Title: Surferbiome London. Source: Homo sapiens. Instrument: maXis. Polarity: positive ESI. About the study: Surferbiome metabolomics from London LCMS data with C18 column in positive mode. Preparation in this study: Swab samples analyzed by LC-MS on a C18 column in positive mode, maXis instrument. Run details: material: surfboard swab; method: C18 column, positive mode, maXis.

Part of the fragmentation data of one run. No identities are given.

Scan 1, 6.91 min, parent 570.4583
[89.0630]=3184
[99.1209]=2786
[133.0903]=2637
[178.1216]=3284
[221.1375]=2438
[227.2000]=4031
[233.0743]=3083
[256.1522]=2986
[267.0575]=2438
[275.0921]=2986
[337.1153]=4377
[343.1328]=2737
[550.9709]=2986
[570.4539]=10000

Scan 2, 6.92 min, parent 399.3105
[98.9765]=1577
[103.0823]=1548
[160.9957]=1697
[207.0616]=1875
[270.1296]=1726
[300.9958]=1428
[311.2968]=1697
[337.1011]=3245
[339.1179]=1875
[341.2281]=1726
[393.8580]=2380
[397.2462]=1608
[397.2779]=1964
[399.3083]=10000

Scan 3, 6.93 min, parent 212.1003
[81.0732]=1381
[89.9167]=998
[105.0349]=4353
[121.0671]=1401
[131.9349]=1040
[133.0997]=1338
[143.8772]=1061
[149.0611]=10000
[149.0934]=1465
[150.0630]=4861
[151.0631]=1232
[193.0645]=1338
[195.1277]=1189
[195.9922]=1125

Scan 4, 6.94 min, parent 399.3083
[86.0977]=1414
[197.0175]=1979
[202.1284]=1591
[243.1376]=2014
[289.0967]=2191
[311.3050]=1626
[312.2979]=1802
[337.0978]=1802
[340.1932]=2402
[353.0571]=1802
[357.2265]=1696
[358.1476]=1520
[374.2373]=1449
[399.3108]=10000

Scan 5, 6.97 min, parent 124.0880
[95.0684]=2939
[100.0373]=980
[124.0889]=10000

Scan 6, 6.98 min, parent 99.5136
[83.9987]=7676
[87.0027]=8721
[88.0024]=10000
[88.0248]=4651
[97.0126]=6743
[97.9921]=4302

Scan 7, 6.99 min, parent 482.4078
[99.0813]=4741
[135.0908]=5259
[163.0765]=4519
[185.1186]=4888
[232.9104]=3926
[233.0773]=3999
[242.2892]=4443
[275.1218]=4221
[283.1737]=10000
[308.0445]=4075
[337.1138]=8223
[446.1116]=3853
[461.9354]=3777
[479.2701]=4370

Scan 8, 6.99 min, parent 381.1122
[127.0782]=5000
[168.0951]=4375
[201.0786]=3928
[204.8536]=3303
[222.1023]=4465
[234.0829]=3928
[251.0411]=4553
[251.0903]=3750
[312.2559]=4106
[331.2048]=10000
[341.2207]=5000
[364.2756]=5894
[379.0212]=4285
[379.1702]=5000

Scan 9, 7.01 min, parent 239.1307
[83.0902]=3604
[95.0839]=2793
[105.0347]=3604
[140.1134]=2996
[143.0819]=2284
[149.0687]=1929
[156.0064]=3147
[163.0755]=10000
[164.0859]=3401
[176.9773]=2335
[177.1069]=1827
[197.1125]=2996
[203.1840]=2183
[221.1168]=5278

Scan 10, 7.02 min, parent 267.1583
[115.1205]=5664
[136.0792]=3806
[152.9920]=3008
[179.0034]=4514
[185.1267]=4956
[209.1159]=3628
[212.1440]=4778
[215.0200]=4602
[232.1405]=3098
[249.1882]=4070
[249.2321]=4514
[250.1493]=3628
[251.1627]=3540
[267.1546]=10000

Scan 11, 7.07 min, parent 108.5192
[98.0179]=10000
[98.8561]=1688
[98.9056]=4546
[98.9253]=2078
[98.9530]=3635

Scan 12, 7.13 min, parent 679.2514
[246.7405]=217
[337.1071]=4653
[338.1086]=1052
[340.1093]=257
[365.1377]=10000
[365.1887]=291
[366.1404]=2664
[366.2001]=217
[367.1464]=452
[435.3867]=303
[561.3456]=210
[574.8867]=229
[663.0599]=201

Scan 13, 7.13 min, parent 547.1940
[117.0911]=414
[149.0640]=374
[233.0815]=1641
[233.1776]=420
[236.1252]=461
[317.3065]=345
[337.1071]=10000
[338.1095]=2759
[339.1209]=334
[356.2057]=438
[366.7728]=392
[390.2490]=564
[513.1941]=345
[517.0289]=340

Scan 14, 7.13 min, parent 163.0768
[105.0350]=7388
[106.0378]=3921
[107.0493]=3464
[113.9653]=4771
[133.0356]=3005
[143.9632]=3137
[145.9544]=4641
[160.1050]=4443
[163.0773]=10000

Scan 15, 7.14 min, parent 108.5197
[97.5126]=2590
[98.5151]=10000
[99.5311]=1027

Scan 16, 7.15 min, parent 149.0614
[105.0354]=2676
[106.0521]=461
[106.9055]=160
[130.9460]=381
[149.0622]=10000

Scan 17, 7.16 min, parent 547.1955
[216.2024]=305
[220.0660]=285
[233.0821]=2231
[233.1140]=290
[234.0804]=324
[247.2061]=280
[271.1600]=290
[337.1057]=10000
[338.1095]=1538
[338.1669]=305
[339.1112]=474
[350.2097]=285
[365.1355]=389
[527.5048]=280

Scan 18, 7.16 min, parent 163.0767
[105.0354]=6392
[106.0352]=2330
[117.0525]=5562
[117.1084]=4060
[135.0679]=3760
[163.0778]=10000

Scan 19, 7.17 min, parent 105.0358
[88.2059]=361
[105.0350]=10000

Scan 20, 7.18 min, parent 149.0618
[105.0351]=3721
[106.0377]=756
[116.9749]=625
[131.9303]=581
[149.0616]=10000

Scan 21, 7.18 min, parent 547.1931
[172.1657]=290
[206.1329]=272
[233.0804]=1465
[234.0843]=399
[235.1089]=363
[249.1034]=277
[337.1063]=10000
[338.1087]=1769
[339.1135]=404
[351.2479]=299
[368.7776]=272
[407.0699]=258
[442.9178]=358
[482.1726]=322

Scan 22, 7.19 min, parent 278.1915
[94.0671]=2081
[97.0655]=2156
[105.0743]=2454
[117.0716]=2379
[133.1111]=2343
[156.0908]=3904
[179.0911]=3271
[195.1387]=1934
[217.0417]=2045
[218.1189]=3718
[221.1227]=2007
[233.1337]=6689
[235.1820]=3271
[278.1921]=10000

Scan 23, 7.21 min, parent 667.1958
[166.9196]=2593
[195.2279]=2925
[237.0824]=2556
[283.2662]=2629
[301.0927]=2333
[323.2583]=2333
[328.9335]=2333
[337.1055]=7446
[350.2656]=2593
[351.1260]=3667
[353.0784]=10000
[354.0833]=2222
[365.1451]=2444
[664.4738]=2520

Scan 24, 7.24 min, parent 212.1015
[98.1065]=741
[105.0338]=2722
[106.0421]=1222
[123.0483]=926
[131.9330]=722
[135.1143]=722
[137.1320]=1166
[141.0305]=1130
[149.0622]=10000
[150.0646]=278
[150.1755]=370
[165.1243]=1074
[178.9986]=1055
[193.0898]=537

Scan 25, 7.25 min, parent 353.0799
[75.0381]=4784
[131.0870]=4499
[135.1395]=4283
[218.1063]=4571
[233.0744]=4571
[235.1670]=4784
[281.1322]=4856
[304.0836]=4571
[307.2009]=4355
[331.3070]=10000
[337.2777]=4427
[351.2132]=8926
[351.2363]=5211
[351.2743]=7354

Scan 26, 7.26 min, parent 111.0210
[89.0030]=10000
[91.0285]=4246
[97.0107]=6851
[98.0059]=8770
[101.0080]=5205
[109.0184]=9863

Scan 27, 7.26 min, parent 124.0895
[99.5311]=724
[124.0880]=10000

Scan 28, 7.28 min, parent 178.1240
[100.0732]=341
[119.0506]=3181
[123.9715]=3240
[136.0700]=2727
[137.9220]=2556
[178.1261]=10000

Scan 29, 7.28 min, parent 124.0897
[123.0833]=4248
[124.0417]=1111
[124.0883]=10000
[124.1059]=3005

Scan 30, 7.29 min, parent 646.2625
[135.1163]=1793
[149.0621]=4973
[242.9550]=1522
[252.8068]=1522
[293.0991]=1631
[301.9347]=1711
[305.1348]=2010
[315.1199]=3044
[315.1924]=1740
[316.1290]=1766
[332.1504]=1576
[337.1075]=10000
[337.1535]=1820
[350.2653]=1711
